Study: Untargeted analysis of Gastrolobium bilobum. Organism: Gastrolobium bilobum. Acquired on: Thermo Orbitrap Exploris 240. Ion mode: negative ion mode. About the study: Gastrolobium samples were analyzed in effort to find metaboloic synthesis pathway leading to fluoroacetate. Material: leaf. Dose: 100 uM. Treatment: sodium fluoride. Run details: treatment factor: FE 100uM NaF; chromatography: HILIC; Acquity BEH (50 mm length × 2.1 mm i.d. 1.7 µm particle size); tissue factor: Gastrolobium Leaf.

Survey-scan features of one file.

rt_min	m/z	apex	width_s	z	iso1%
1.67	223.840	4.1e5	2	-	-
1.67	222.851	3.6e5	1	-	-
1.67	110.899	4.7e5	1	-	-
1.68	118.931	5.2e5	1	-	-
1.68	286.854	2.8e5	0	-	-
1.69	287.044	2.7e5	1	-	-
1.69	466.803	2.5e5	2	-	-
1.69	759.669	7.6e4	1	-	-
1.69	802.650	7.5e4	1	-	-
1.70	718.688	9.7e4	1	-	-
1.70	760.669	7.2e4	1	-	-
1.70	885.611	7.2e4	1	1	62
1.70	300.878	6.2e4	1	-	-
1.70	548.766	4.0e5	2	1	11
1.70	61.988	2.8e5	1	-	-
1.70	632.728	1.6e5	2	-	-
1.70	716.689	8.1e4	2	1	49
1.70	384.840	6.6e4	1	-	-
1.70	800.650	6.1e4	1	-	-
1.70	227.056	5.7e4	2	-	-
1.70	758.670	5.6e4	1	-	-
1.70	468.801	5.5e4	1	-	-
1.70	634.726	9.7e4	2	-	-
1.70	843.630	7.7e4	2	-	-
1.70	801.650	8.4e4	1	-	-
1.71	208.065	1.0e5	1	-	-
1.71	479.141	2.4e5	1	-	-
1.71	454.776	7.9e4	1	-	-
1.72	370.815	1.4e5	2	-	-
1.72	538.738	8.1e4	1	-	-
1.72	242.078	7.3e4	1	-	-
1.72	456.774	6.4e4	1	-	-
1.72	372.812	9.4e4	1	-	-
1.72	288.851	9.3e4	1	-	-
1.72	532.792	7.0e4	1	-	-
1.72	286.853	1.5e5	1	-	-
1.72	462.165	1.4e5	1	-	-
1.72	157.872	1.3e5	1	-	-
1.72	288.084	1.1e5	1	-	-
1.72	438.802	5.3e4	3	-	-
1.72	448.831	9.9e4	2	-	-
1.72	442.813	6.8e4	2	-	-
1.73	123.902	8.8e4	5	-	-
1.73	270.880	9.0e4	4	-	-
1.73	156.067	1.1e5	1	-	-
1.73	160.842	8.6e4	3	-	-
1.73	272.018	7.9e4	1	-	-
1.74	203.022	2.7e5	1	-	-
1.74	68.996	1.3e5	1	-	-
1.74	195.051	1.7e5	5	-	-
1.74	249.095	1.0e5	1	-	-
1.74	170.871	9.0e4	5	-	-
1.74	300.049	6.8e4	1	-	-
1.74	239.066	5.5e4	1	-	-
1.74	234.081	6.2e5	1	-	-
1.74	89.024	5.9e5	1	-	-
1.74	270.058	4.0e5	1	-	-
1.74	236.088	3.8e5	1	1	24
1.74	144.923	3.8e5	6	-	-
1.74	100.934	3.7e5	6	-	-
1.74	279.083	3.4e5	1	-	-
1.74	235.085	3.3e5	1	-	-
1.74	226.996	1.9e5	1	-	-
1.74	280.087	1.9e5	1	-	-
1.74	185.022	1.3e5	5	-	-
1.74	218.031	1.2e5	1	-	-
1.74	165.023	1.2e5	1	-	-
1.74	282.094	1.2e5	1	-	-
1.74	347.071	1.1e5	1	-	-
1.74	162.839	1.0e5	1	-	-
1.74	547.167	8.4e4	1	-	-
1.74	385.135	8.3e4	1	-	-
1.74	276.018	8.1e4	1	-	-
1.74	147.066	6.9e4	1	-	-
1.74	145.924	5.9e4	3	-	-
1.74	317.021	5.6e4	1	-	-
1.74	133.051	6.1e5	1	1	6
1.74	243.062	5.1e5	1	1	12
1.74	151.061	3.2e5	1	-	-
1.74	421.135	3.2e5	1	1	15
1.74	272.065	2.6e5	1	1	18
1.74	271.052	2.5e5	1	-	-
1.74	143.046	1.8e5	1	-	-
1.74	296.074	1.5e5	1	-	-
1.74	68.996	1.5e5	1	-	-
1.74	272.055	1.3e5	1	-	-
1.74	319.134	1.2e5	1	-	-
1.74	229.937	1.1e5	1	-	-
1.74	297.077	1.1e5	1	-	-
1.74	281.090	1.1e5	1	-	-
1.74	365.139	9.6e4	1	-	-
1.74	144.050	8.4e4	1	-	-
1.74	273.058	7.8e4	1	-	-
1.74	265.054	7.7e4	1	-	-
1.74	158.046	6.9e4	1	-	-
1.74	348.074	5.9e4	1	-	-
1.74	146.056	5.8e4	1	-	-
1.74	163.025	5.3e4	9	-	-
1.75	197.067	5.1e5	1	1	7
1.75	187.038	3.2e5	1	-	-
